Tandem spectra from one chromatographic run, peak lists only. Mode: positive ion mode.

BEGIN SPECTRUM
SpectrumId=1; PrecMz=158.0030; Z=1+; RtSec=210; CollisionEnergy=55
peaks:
78.998  34.4
97.008  100.0
106.992  41.8
120.024  7.3
125.003  58.2
130.008  4.8
148.018  3.6
END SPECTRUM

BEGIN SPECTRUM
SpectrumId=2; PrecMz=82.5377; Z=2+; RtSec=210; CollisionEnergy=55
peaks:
55.055  7.9
56.966  35.6
67.511  5.1
71.030  100.0
71.530  7.0
72.029  10.1
80.035  22.2
82.538  25.6
100.025  19.8
118.035  5.8
END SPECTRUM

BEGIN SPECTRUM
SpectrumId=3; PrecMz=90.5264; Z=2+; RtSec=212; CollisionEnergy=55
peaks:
56.966  54.4
61.047  10.0
67.511  9.8
68.953  100.0
72.938  17.1
76.516  10.6
87.005  17.5
99.014  9.9
113.964  53.7
131.974  12.4
END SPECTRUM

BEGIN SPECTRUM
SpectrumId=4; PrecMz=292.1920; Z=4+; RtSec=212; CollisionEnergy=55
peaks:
81.071  36.5
84.082  46.2
102.092  31.2
114.566  30.9
123.117  41.4
145.050  37.3
202.107  100.0
234.971  45.8
247.994  29.8
265.973  44.8
END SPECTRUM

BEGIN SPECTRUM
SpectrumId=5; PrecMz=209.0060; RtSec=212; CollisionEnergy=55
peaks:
61.011  22.7
75.027  100.0
78.998  9.0
97.008  42.0
125.003  10.9
133.008  28.1
151.018  35.9
161.003  24.3
174.985  14.3
179.013  21.8
END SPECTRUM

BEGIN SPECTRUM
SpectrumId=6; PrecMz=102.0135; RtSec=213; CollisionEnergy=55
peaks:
60.987  10.2
78.998  31.2
97.008  100.0
END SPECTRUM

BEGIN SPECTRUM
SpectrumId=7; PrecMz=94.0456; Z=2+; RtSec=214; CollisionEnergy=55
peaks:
67.055  72.0
82.477  26.5
90.531  30.3
91.002  79.2
91.482  55.2
104.908  38.7
121.958  64.4
130.959  67.9
148.969  100.0
150.966  33.3
END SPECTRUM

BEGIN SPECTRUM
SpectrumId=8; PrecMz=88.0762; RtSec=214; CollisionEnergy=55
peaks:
65.896  0.6
67.453  1.0
70.066  1.2
88.076  100.0
END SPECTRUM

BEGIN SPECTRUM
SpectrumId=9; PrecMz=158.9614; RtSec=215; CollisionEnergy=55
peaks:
55.935  4.0
78.998  36.4
97.008  100.0
106.992  34.9
120.024  8.7
125.003  52.7
130.008  3.4
148.019  3.5
END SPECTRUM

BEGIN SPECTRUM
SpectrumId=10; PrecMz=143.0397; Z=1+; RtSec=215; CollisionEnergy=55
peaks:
60.987  10.5
65.962  9.9
65.980  11.3
66.057  13.0
66.082  11.5
78.998  25.8
84.960  12.7
97.008  89.3
120.024  100.0
138.034  31.1
END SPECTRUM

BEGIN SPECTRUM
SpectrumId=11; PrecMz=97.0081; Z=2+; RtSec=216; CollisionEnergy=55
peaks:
55.935  39.8
56.966  100.0
67.453  16.2
67.952  4.1
68.453  14.4
69.034  4.9
72.938  4.5
78.998  4.3
97.008  26.4
97.011  5.3
END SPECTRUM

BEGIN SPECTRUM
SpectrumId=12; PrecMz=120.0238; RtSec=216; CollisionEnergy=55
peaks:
78.998  26.4
91.055  100.0
97.008  96.4
103.055  62.9
120.024  54.9
END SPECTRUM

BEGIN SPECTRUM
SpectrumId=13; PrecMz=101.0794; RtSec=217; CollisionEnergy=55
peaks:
58.030  13.7
60.987  7.9
69.034  7.4
78.998  29.9
97.008  100.0
101.080  22.4
END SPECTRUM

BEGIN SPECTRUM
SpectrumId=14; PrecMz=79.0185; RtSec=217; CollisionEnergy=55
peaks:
56.966  100.0
58.506  3.3
60.987  10.4
63.999  3.9
67.511  19.4
76.516  23.5
79.019  5.6
END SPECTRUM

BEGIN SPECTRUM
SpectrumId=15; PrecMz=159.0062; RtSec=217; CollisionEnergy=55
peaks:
55.935  4.9
78.998  25.9
97.008  100.0
106.992  30.4
120.024  12.8
125.003  49.5
130.008  6.2
148.019  5.7
END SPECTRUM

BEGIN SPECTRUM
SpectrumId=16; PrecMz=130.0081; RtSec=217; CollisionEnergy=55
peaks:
60.987  7.1
78.998  27.7
97.008  100.0
102.014  3.1
120.024  22.6
END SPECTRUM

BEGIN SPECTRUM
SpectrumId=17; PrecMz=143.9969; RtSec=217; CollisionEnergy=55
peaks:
60.911  20.8
62.930  79.8
72.082  31.4
78.998  58.9
84.960  50.0
97.008  100.0
101.949  23.0
120.024  90.7
121.966  77.5
138.034  34.2
END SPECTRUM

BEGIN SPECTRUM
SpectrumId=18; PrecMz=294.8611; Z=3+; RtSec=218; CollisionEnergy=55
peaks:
81.071  60.9
84.081  42.3
84.960  87.8
99.045  29.6
102.092  100.0
123.117  51.6
145.050  53.1
202.107  67.6
216.123  26.2
285.113  22.1
END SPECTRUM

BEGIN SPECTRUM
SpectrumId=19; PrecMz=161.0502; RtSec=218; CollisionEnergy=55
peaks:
56.966  4.0
78.998  3.3
84.960  3.6
91.055  3.5
97.008  19.4
114.971  5.5
120.024  9.9
137.987  3.4
138.034  100.0
161.050  12.9
END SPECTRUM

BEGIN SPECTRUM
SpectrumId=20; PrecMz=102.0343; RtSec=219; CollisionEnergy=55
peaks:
60.987  8.7
78.998  28.7
97.008  100.0
END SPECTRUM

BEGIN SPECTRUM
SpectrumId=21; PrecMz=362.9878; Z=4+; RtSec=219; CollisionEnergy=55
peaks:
102.092  15.4
120.058  13.6
120.081  22.9
123.117  39.1
143.095  13.5
145.050  47.6
156.102  13.5
202.107  100.0
216.123  15.2
1227.375  13.8
END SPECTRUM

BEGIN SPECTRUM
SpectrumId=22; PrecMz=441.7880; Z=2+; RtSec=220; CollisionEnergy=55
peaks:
84.081  50.4
99.045  21.3
102.092  77.6
123.117  28.6
145.050  23.9
159.065  27.9
202.027  100.0
202.108  50.5
216.123  24.1
304.871  67.3
END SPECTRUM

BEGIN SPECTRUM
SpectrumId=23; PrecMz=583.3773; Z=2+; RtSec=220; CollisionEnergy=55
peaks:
81.071  26.5
84.081  73.7
102.092  82.7
123.117  47.3
145.050  40.4
159.065  41.7
202.107  100.0
204.808  45.7
216.123  34.3
304.879  33.4
END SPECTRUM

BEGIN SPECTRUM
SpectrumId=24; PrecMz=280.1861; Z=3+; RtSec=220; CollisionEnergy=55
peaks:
81.070  33.2
84.081  15.6
84.960  24.7
99.045  19.7
123.117  28.1
145.050  19.0
149.024  100.0
150.027  27.4
202.107  32.8
258.170  14.8
END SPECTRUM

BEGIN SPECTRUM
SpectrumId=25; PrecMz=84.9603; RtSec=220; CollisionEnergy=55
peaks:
56.966  100.0
71.953  21.5
84.960  89.6
END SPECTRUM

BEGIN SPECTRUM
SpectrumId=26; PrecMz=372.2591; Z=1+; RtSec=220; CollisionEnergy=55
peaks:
60.913  12.1
89.060  100.0
95.972  12.6
105.876  12.9
146.887  13.1
196.055  14.4
206.218  30.0
214.066  21.2
304.875  26.1
316.812  11.9
END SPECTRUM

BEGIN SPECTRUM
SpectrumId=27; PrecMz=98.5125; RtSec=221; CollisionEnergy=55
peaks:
56.966  100.0
68.953  54.4
70.066  6.3
71.050  4.2
72.938  5.6
81.071  5.4
87.005  5.8
90.948  3.1
END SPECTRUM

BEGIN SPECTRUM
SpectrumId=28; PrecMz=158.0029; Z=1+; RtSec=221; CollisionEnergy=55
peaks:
78.998  36.9
97.008  100.0
106.992  39.1
120.024  6.9
125.003  55.5
130.008  3.5
148.019  3.9
END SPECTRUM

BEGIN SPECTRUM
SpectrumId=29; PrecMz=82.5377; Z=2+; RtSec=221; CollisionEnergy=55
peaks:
55.055  7.3
56.966  43.8
59.522  7.0
67.511  11.1
71.030  100.0
71.530  10.2
72.029  13.1
80.035  33.4
82.538  21.5
100.025  22.4
END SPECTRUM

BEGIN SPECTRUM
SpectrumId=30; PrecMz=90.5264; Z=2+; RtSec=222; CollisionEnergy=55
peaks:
56.966  53.3
60.976  15.9
65.039  14.1
68.597  13.2
68.953  100.0
71.336  12.1
76.516  13.8
88.024  13.4
113.964  31.7
131.975  12.7
END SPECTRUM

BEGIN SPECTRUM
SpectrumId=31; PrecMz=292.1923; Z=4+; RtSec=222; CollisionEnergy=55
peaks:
81.071  50.5
84.081  40.1
99.045  28.3
102.092  64.6
114.566  24.2
123.117  61.8
143.094  30.3
145.050  69.3
202.108  100.0
216.124  25.3
END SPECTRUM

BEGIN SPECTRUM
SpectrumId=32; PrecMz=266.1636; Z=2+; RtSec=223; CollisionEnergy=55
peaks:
61.173  19.2
65.575  19.1
65.657  21.1
81.071  24.5
84.960  18.8
120.058  100.0
123.117  42.4
130.087  83.1
207.922  22.9
304.873  18.2
END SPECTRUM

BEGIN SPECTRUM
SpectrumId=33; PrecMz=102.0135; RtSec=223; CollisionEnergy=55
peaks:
60.987  11.2
78.998  31.3
97.008  100.0
END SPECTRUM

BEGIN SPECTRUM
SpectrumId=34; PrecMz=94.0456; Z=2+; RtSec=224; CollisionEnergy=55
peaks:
67.055  43.0
91.002  70.2
91.482  36.6
92.000  27.5
104.908  20.0
121.958  51.4
130.958  69.5
132.955  25.6
148.969  100.0
150.966  29.7
END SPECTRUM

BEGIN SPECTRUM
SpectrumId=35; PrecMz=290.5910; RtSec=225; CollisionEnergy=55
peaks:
102.092  30.6
114.565  19.6
123.117  55.0
143.094  29.9
145.050  56.9
181.097  11.5
202.108  100.0
203.111  12.6
203.277  25.0
216.123  17.3
END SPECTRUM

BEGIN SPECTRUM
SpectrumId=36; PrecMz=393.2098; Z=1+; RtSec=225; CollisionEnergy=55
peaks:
70.066  44.2
77.083  23.2
77.929  28.8
149.023  53.2
150.027  31.5
182.903  45.5
225.903  22.3
276.080  25.7
304.869  35.2
393.208  100.0
END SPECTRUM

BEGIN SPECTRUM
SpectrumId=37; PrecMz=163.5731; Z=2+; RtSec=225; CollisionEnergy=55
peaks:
56.966  31.4
79.055  15.2
80.946  26.2
95.050  34.9
116.967  100.0
121.958  11.9
133.029  65.9
135.044  82.9
137.042  16.6
139.982  70.3
END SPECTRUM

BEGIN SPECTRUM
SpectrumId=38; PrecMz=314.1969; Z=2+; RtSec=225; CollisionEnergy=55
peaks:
73.029  50.4
81.071  38.2
84.081  36.3
102.092  28.8
123.117  41.7
130.087  100.0
145.050  43.3
159.066  33.3
160.055  36.6
202.108  45.4
END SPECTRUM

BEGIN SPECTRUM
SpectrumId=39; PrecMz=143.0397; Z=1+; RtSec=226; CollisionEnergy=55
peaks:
60.987  11.8
65.923  8.3
65.990  8.2
66.003  10.6
72.077  9.4
78.998  25.8
97.008  87.7
102.013  11.1
120.024  100.0
138.034  37.2
END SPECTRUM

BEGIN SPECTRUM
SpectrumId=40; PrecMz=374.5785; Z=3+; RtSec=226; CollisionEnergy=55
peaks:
81.071  80.6
84.082  82.2
99.045  45.5
123.117  74.6
130.065  37.5
143.094  42.1
145.050  72.3
202.108  100.0
210.310  35.2
750.094  39.7
END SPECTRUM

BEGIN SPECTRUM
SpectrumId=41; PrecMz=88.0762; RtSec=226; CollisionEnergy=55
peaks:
66.093  0.6
70.066  0.8
78.975  0.5
88.076  100.0
END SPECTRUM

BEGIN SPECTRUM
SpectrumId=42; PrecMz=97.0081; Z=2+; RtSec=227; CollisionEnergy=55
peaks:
55.055  5.0
55.935  30.8
56.966  100.0
67.453  8.6
67.952  4.4
68.453  7.1
70.066  6.6
97.008  24.3
97.011  5.7
120.024  5.8
END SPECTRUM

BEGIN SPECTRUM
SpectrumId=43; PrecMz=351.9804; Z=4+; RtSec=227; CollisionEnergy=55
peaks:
102.092  27.2
123.117  64.0
130.065  27.8
145.049  76.8
160.018  41.5
202.108  100.0
216.123  32.5
305.051  34.2
1041.566  25.4
1371.636  25.4
END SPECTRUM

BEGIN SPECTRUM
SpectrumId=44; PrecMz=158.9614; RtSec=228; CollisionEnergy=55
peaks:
55.935  3.0
60.987  3.3
72.938  3.2
78.998  36.9
97.008  100.0
106.992  35.0
120.024  7.9
125.003  50.5
130.008  3.5
148.019  3.3
END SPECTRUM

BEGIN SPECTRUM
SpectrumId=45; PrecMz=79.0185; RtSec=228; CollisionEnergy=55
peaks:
56.966  100.0
58.505  5.7
60.987  8.3
67.511  21.7
76.516  19.8
79.019  7.5
END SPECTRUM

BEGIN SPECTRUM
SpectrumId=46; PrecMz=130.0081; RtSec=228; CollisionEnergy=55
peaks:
60.987  7.1
78.998  27.2
97.008  100.0
120.024  22.9
END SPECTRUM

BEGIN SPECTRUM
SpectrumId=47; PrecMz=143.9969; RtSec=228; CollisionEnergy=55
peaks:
62.930  49.8
65.903  20.5
68.925  19.8
78.998  41.8
84.960  83.8
97.008  100.0
97.011  18.2
120.024  90.6
121.966  82.5
138.034  24.9
END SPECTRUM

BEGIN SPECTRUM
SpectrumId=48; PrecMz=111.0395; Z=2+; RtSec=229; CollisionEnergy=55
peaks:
68.953  75.5
70.943  26.4
86.993  32.9
96.531  51.1
100.025  41.0
105.004  100.0
105.537  35.5
106.005  43.2
128.020  26.0
204.782  58.5
END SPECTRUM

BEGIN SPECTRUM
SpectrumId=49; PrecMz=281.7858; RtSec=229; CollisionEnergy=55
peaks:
114.565  24.9
123.117  75.3
143.094  22.4
145.050  56.1
202.108  100.0
210.985  31.0
216.123  31.0
241.044  20.2
258.988  23.6
277.051  30.5
END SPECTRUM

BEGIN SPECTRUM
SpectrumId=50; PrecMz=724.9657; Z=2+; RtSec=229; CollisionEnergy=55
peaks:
102.092  80.3
123.117  60.6
145.050  69.8
159.065  37.6
202.107  100.0
216.123  34.7
248.523  20.8
285.180  31.2
944.136  20.8
1353.004  19.3
END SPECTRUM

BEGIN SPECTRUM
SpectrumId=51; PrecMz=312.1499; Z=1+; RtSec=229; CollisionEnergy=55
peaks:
158.039  29.6
160.055  100.0
178.078  25.8
179.086  73.1
180.089  18.9
225.118  12.5
243.129  21.0
269.108  27.3
271.123  13.7
289.134  26.3
END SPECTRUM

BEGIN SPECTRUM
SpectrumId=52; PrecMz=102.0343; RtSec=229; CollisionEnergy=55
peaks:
60.987  9.3
78.998  29.0
97.008  100.0
END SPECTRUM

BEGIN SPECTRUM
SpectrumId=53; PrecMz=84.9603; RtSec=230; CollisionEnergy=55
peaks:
56.966  97.8
71.953  23.1
84.960  100.0
END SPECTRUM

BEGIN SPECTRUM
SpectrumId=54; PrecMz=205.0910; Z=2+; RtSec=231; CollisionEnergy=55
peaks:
86.097  64.2
97.008  32.5
120.081  55.7
139.052  54.8
149.023  100.0
161.065  75.0
163.028  55.6
183.078  45.7
207.054  49.9
233.070  30.0
END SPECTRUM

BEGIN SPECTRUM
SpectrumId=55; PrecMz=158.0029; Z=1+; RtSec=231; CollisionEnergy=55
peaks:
78.998  38.9
97.008  100.0
106.992  38.1
120.024  7.7
125.003  52.0
130.008  4.5
148.019  3.5
END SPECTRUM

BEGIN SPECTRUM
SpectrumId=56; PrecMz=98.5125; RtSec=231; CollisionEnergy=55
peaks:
56.966  100.0
68.953  46.2
70.066  6.5
71.050  3.7
72.938  3.4
81.071  3.6
87.005  5.5
END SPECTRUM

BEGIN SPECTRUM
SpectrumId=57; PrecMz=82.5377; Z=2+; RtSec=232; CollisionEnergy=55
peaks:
55.055  10.1
56.966  43.3
62.025  6.2
67.511  9.1
71.030  100.0
72.029  8.8
80.035  22.9
82.538  20.8
100.025  20.3
118.035  5.9
END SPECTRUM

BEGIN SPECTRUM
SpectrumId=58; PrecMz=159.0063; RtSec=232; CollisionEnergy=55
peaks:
55.935  3.9
78.998  24.1
97.008  100.0
106.992  31.3
120.024  12.4
125.003  48.3
130.008  6.3
148.019  5.9
END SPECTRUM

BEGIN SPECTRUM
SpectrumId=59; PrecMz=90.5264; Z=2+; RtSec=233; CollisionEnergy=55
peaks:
56.966  97.7
65.810  12.5
65.861  11.7
67.510  12.2
68.953  100.0
72.938  17.1
76.516  25.9
87.005  15.2
113.964  43.9
131.974  15.0
END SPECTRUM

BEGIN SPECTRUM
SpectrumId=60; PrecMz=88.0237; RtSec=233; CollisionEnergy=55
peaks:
70.066  99.3
88.022  100.0
END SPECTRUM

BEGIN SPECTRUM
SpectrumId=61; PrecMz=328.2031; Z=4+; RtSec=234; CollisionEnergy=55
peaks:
99.045  24.5
102.092  23.5
123.117  40.2
143.094  25.8
145.050  64.9
176.050  18.3
202.108  85.7
301.086  100.0
305.128  28.6
319.097  51.3
END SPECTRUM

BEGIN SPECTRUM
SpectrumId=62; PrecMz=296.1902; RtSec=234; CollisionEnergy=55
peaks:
123.117  56.8
130.086  41.0
143.094  17.7
145.050  81.3
202.108  100.0
204.987  24.3
209.016  17.8
216.123  32.3
248.976  50.0
286.116  18.7
END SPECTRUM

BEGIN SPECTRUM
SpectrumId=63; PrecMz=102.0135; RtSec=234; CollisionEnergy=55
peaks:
60.987  10.5
78.998  30.5
97.008  100.0
END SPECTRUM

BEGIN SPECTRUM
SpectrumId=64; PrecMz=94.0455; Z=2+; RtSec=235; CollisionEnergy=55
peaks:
67.055  54.9
82.477  28.5
90.531  27.5
91.002  46.7
91.055  22.7
91.482  28.4
121.958  49.0
130.958  61.0
148.969  100.0
150.966  40.7
END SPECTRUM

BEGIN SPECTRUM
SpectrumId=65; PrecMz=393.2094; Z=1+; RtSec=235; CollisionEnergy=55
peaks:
70.066  6.4
84.082  4.1
102.026  3.5
149.023  7.8
150.027  3.5
182.902  10.0
205.249  10.3
292.701  3.4
304.872  9.1
393.209  100.0
END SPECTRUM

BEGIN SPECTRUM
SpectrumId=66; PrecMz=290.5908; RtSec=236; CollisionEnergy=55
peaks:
102.092  46.5
114.566  28.6
123.117  72.3
143.094  37.8
145.050  76.0
181.097  19.4
202.107  100.0
207.793  21.9
216.123  22.2
273.103  22.3
END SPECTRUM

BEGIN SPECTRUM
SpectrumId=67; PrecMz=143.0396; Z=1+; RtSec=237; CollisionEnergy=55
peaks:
60.987  18.6
78.998  33.1
81.056  10.8
84.960  12.3
97.008  100.0
120.024  88.5
138.034  38.9
143.040  8.7
END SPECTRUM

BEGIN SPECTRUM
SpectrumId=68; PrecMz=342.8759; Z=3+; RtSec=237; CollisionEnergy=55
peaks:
81.071  62.9
84.081  79.6
86.097  31.4
99.045  39.5
114.566  31.8
123.117  53.8
139.003  32.0
145.050  82.1
202.108  100.0
321.103  32.3
END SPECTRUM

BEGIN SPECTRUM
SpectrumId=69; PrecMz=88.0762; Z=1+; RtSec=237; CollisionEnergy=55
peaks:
61.029  0.9
70.066  1.3
88.076  100.0
END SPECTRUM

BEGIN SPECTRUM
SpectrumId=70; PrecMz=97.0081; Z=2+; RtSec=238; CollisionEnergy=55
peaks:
55.935  26.2
56.966  100.0
67.453  8.5
67.953  4.8
68.453  7.3
70.066  5.3
72.938  6.5
78.998  4.8
97.008  14.4
97.011  3.2
END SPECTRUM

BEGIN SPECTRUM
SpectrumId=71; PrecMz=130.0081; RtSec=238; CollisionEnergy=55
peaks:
60.987  7.4
78.998  23.2
97.008  100.0
120.024  22.9
END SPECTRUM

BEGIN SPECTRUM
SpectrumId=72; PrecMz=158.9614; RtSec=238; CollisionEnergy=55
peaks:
55.935  4.4
60.987  3.7
78.998  40.4
97.008  100.0
106.992  37.6
120.024  8.2
125.003  54.0
130.008  4.3
148.019  3.6
END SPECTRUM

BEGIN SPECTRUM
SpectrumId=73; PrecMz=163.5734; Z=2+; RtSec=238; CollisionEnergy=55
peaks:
56.966  32.4
79.055  14.0
80.946  23.4
95.050  40.6
97.008  14.9
116.967  100.0
121.958  17.7
133.029  76.3
135.044  81.3
139.982  73.1
END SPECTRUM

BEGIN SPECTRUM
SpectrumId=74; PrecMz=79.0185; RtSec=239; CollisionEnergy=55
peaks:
56.966  100.0
58.506  6.6
60.987  6.0
67.511  21.5
76.516  16.8
79.019  5.6
79.022  3.2
END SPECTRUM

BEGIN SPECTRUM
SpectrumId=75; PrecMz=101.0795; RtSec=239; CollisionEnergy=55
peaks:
58.030  12.2
60.987  9.0
69.034  5.9
78.998  30.4
97.008  100.0
101.080  20.9
END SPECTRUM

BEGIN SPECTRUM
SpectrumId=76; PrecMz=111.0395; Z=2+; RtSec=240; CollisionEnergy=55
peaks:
56.966  34.3
68.953  68.3
70.943  37.6
96.532  53.0
100.025  55.3
105.004  100.0
105.537  33.3
106.005  44.0
206.637  36.3
206.647  32.2
END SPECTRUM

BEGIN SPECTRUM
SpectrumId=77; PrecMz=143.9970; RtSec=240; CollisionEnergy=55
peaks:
62.930  57.8
67.078  14.8
78.998  38.0
84.960  80.3
97.008  87.6
102.047  13.9
108.032  13.2
120.024  96.1
121.966  100.0
138.034  27.6
END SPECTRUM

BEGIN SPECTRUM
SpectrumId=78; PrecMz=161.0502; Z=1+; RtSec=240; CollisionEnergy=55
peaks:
56.966  3.1
78.998  3.5
84.960  3.1
97.008  13.7
120.024  10.3
138.034  100.0
161.051  10.9
END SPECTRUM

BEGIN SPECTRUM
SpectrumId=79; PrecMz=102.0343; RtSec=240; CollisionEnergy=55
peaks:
60.987  9.9
78.998  29.9
97.008  100.0
END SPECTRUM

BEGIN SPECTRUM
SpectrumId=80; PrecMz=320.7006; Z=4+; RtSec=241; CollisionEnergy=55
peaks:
99.045  27.4
123.117  44.4
143.094  31.2
145.050  58.6
159.065  29.4
202.108  70.6
208.055  23.5
216.123  38.7
279.092  22.0
297.103  100.0
END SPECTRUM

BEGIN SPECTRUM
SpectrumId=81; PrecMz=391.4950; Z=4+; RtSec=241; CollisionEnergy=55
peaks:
114.566  22.1
123.117  44.9
143.094  24.7
145.050  54.9
149.024  56.2
159.065  31.2
202.108  100.0
216.123  39.8
227.139  10.7
285.181  10.8
END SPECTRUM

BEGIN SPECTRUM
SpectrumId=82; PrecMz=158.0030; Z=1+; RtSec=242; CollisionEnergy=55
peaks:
60.987  3.0
78.998  38.4
97.008  100.0
106.992  41.3
120.024  7.3
125.003  55.2
130.008  4.2
148.019  4.3
END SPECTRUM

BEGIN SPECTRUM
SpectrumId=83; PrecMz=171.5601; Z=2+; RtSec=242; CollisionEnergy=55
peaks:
56.966  28.1
72.045  69.5
78.998  23.9
83.086  21.8
89.072  33.0
97.008  100.0
120.024  47.8
130.008  22.8
144.081  27.9
148.019  26.9
END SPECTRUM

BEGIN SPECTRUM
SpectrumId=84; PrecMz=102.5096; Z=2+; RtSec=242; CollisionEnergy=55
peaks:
60.987  8.7
78.998  29.3
97.008  100.0
120.024  19.0
END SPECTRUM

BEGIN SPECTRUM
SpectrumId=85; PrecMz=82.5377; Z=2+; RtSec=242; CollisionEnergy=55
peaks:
55.055  6.9
56.966  48.4
67.511  8.5
71.030  100.0
72.029  6.5
76.516  6.8
80.035  29.0
82.538  27.2
100.025  24.7
118.035  5.9
END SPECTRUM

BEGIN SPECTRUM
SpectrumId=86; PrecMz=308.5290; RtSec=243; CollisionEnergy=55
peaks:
143.094  17.0
145.050  57.0
159.065  24.1
202.108  100.0
202.983  14.5
202.995  23.6
216.123  47.9
247.087  19.2
264.113  17.9
304.869  23.2
END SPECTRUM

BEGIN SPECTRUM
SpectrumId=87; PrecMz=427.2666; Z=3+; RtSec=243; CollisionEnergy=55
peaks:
99.045  29.9
102.092  21.4
123.117  51.6
128.107  20.8
136.076  23.3
143.094  17.8
145.050  58.0
159.065  38.9
202.108  100.0
216.123  36.5
END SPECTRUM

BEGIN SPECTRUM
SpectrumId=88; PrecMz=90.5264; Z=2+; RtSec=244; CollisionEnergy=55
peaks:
56.966  80.8
65.039  19.1
67.511  20.0
68.953  100.0
72.938  13.3
76.516  18.8
79.019  13.7
113.964  56.6
115.965  10.4
131.974  12.6
END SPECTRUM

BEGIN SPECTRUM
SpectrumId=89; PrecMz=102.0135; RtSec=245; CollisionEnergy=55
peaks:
60.987  11.2
78.998  31.0
97.008  100.0
END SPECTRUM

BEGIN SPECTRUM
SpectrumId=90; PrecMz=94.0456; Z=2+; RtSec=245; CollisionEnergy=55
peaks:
67.055  29.9
90.532  23.1
91.002  59.6
91.482  31.8
104.908  23.9
121.958  43.4
130.959  48.6
148.969  100.0
150.966  21.2
171.985  25.6
END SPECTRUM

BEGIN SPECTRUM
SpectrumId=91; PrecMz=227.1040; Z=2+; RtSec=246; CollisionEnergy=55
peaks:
86.061  57.2
86.097  100.0
139.052  41.1
161.065  57.0
163.028  53.6
176.014  72.9
183.078  38.6
204.009  81.2
207.054  44.0
304.869  42.0
END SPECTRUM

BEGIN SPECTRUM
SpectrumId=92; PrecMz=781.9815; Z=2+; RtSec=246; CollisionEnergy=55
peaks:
115.039  30.0
123.117  56.8
145.050  61.8
159.065  87.8
202.107  100.0
204.877  13.8
216.123  65.3
228.124  11.9
285.181  26.2
304.879  11.3
END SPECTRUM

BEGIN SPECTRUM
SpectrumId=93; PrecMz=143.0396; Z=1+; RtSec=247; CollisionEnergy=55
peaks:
60.987  14.7
65.882  8.2
77.089  7.6
78.998  43.5
81.081  9.1
97.008  100.0
102.014  13.5
102.100  10.8
120.024  96.3
138.034  38.2
END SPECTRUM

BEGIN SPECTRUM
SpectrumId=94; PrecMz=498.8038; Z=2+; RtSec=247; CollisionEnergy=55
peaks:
81.071  70.8
84.081  100.0
99.045  63.4
102.092  58.0
123.117  74.4
145.050  54.8
159.065  80.1
202.108  70.9
202.346  36.3
216.123  80.0
END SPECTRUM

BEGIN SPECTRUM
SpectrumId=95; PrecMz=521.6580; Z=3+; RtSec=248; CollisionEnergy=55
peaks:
115.040  15.7
123.117  49.4
145.050  48.7
159.066  44.4
202.107  100.0
203.112  14.7
216.123  38.0
284.186  12.9
285.182  20.9
1094.224  12.0
END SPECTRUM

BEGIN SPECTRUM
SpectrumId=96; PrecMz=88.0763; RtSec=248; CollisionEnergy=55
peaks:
56.050  0.5
61.029  0.8
70.066  1.1
80.879  0.6
80.954  0.5
88.076  100.0
END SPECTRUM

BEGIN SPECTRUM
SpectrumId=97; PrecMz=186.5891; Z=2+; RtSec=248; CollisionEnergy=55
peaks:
56.966  100.0
70.066  33.0
86.097  41.2
88.022  28.1
97.008  14.1
143.073  14.3
152.065  31.7
161.070  46.8
165.139  55.3
225.055  15.9
END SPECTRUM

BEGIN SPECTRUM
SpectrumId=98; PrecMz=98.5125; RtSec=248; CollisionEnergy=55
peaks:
56.966  100.0
68.953  38.0
70.066  7.7
72.938  4.4
81.071  5.4
87.005  5.9
END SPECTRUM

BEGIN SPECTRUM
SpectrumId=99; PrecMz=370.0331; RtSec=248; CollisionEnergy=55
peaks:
143.094  29.6
145.050  49.3
159.066  23.6
184.134  11.7
202.108  100.0
216.123  31.0
227.139  9.6
245.150  9.1
304.864  13.8
324.217  8.9
END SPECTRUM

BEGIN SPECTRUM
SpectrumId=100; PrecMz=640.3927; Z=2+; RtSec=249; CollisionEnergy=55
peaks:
99.045  54.1
102.092  37.5
115.039  28.9
123.117  51.5
145.050  59.6
159.065  100.0
202.108  86.4
205.430  29.6
216.123  80.9
304.871  25.9
END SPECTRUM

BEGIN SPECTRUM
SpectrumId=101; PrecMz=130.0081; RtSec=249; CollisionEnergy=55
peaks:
60.987  7.2
78.998  24.6
97.008  100.0
102.014  3.6
120.024  23.0
END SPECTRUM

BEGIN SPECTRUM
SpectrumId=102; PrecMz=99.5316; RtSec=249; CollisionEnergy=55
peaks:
58.030  100.0
58.066  4.1
65.895  3.9
68.953  9.9
69.034  72.6
70.066  7.0
71.050  8.5
72.045  5.8
81.071  4.9
82.066  17.1
END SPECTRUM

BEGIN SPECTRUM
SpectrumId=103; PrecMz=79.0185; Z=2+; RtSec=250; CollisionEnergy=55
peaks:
56.966  70.0
60.987  5.6
67.511  11.2
76.516  11.7
79.019  4.2
88.024  4.0
95.050  4.7
97.008  100.0
120.024  12.3
END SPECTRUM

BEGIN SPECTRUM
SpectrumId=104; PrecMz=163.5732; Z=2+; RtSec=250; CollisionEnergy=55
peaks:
56.966  38.9
79.055  17.4
80.946  23.9
91.055  16.8
95.050  37.0
116.967  100.0
120.081  15.1
133.029  66.3
135.044  79.5
139.982  62.1
END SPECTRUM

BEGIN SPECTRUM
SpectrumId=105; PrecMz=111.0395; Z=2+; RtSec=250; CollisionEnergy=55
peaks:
68.483  21.0
68.953  100.0
69.071  25.1
70.943  24.2
86.993  37.9
96.531  45.0
100.025  39.6
105.004  71.1
106.005  31.5
206.566  35.7
END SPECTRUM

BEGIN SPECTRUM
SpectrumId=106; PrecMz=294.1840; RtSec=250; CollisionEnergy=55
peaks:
102.092  22.6
120.058  56.2
123.117  61.7
143.095  17.8
145.050  58.4
160.055  32.1
202.108  100.0
204.532  21.3
216.123  20.6
285.113  60.5
END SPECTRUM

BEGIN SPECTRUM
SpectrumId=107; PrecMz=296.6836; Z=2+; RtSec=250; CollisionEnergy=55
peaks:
81.071  100.0
84.082  51.4
84.960  45.4
99.045  25.8
102.092  27.2
120.058  84.8
123.117  54.9
143.095  30.1
145.050  61.8
202.108  72.1
END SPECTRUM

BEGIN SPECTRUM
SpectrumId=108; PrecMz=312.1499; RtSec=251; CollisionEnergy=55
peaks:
158.039  36.9
160.055  100.0
178.078  31.2
179.086  78.7
180.089  21.0
225.118  18.4
243.129  24.0
269.108  30.2
271.124  19.2
289.134  33.7
END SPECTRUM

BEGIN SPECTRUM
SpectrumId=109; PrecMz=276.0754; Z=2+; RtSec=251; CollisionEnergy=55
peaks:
86.097  32.6
107.050  53.6
136.076  100.0
188.024  30.2
198.934  34.4
210.036  33.1
232.049  38.8
242.960  69.6
254.062  34.1
286.987  55.9
END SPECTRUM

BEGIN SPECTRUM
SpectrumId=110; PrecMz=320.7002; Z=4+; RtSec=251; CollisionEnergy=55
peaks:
99.045  36.3
102.092  24.6
123.117  52.6
143.094  32.8
145.050  72.6
159.065  37.4
202.108  100.0
208.055  26.8
216.123  57.0
297.103  57.8
END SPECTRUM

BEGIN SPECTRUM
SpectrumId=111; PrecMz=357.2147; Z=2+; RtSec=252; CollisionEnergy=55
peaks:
73.029  44.4
81.071  100.0
84.081  79.6
99.045  94.5
102.092  54.0
123.117  77.6
145.050  82.5
159.065  99.5
202.107  88.6
216.123  74.1
END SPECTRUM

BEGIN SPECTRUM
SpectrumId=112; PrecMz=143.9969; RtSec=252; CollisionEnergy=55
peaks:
61.059  20.3
62.930  77.8
84.960  74.6
95.121  15.4
97.008  62.4
120.024  73.5
121.027  17.4
121.966  100.0
122.119  17.6
138.034  31.2
END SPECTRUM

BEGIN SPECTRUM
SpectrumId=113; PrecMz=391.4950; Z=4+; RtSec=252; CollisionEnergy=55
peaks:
114.566  16.8
123.117  36.4
143.094  31.4
145.050  73.0
149.023  63.3
159.065  29.6
202.108  100.0
203.454  19.5
216.123  36.1
304.872  12.0
END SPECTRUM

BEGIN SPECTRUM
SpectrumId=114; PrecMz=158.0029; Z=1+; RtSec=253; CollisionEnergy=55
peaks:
60.987  3.4
78.998  38.9
97.008  100.0
106.992  39.3
120.024  7.1
125.003  53.0
130.008  5.5
148.019  3.6
END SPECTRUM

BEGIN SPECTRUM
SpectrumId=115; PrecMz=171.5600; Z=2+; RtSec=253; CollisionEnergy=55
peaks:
56.966  36.0
72.045  61.5
83.086  19.7
89.072  39.1
91.055  21.1
97.008  100.0
120.024  41.0
130.008  19.2
144.081  32.8
148.019  20.8
END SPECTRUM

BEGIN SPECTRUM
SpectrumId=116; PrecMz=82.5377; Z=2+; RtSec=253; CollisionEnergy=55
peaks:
55.055  9.5
56.966  56.5
67.511  6.8
71.030  100.0
71.530  8.4
72.029  9.7
80.035  27.1
82.538  26.6
100.025  21.7
118.035  8.1
END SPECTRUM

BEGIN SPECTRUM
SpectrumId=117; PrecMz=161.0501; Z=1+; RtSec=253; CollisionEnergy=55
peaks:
97.008  9.7
120.024  10.8
138.034  100.0
161.050  12.4
END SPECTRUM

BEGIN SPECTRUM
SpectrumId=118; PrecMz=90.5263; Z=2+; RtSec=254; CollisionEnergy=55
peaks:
56.966  100.0
64.907  10.5
65.039  12.3
67.511  11.5
68.953  75.0
71.411  10.1
79.019  12.2
87.005  12.9
113.964  47.1
131.975  14.9
END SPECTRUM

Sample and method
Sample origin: Bacteroides thetaiotaomicron
Mass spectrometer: Thermo Q-Exactive HF
Sample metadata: method: Fmoc-derivatization-LC-HRMS; time: 24 h; strain: ATCC 29148; material: microbial cells; treatment: 13C-labelled inulin tracer; sample source: Bacteroides thetaiotaomicron cells
Project: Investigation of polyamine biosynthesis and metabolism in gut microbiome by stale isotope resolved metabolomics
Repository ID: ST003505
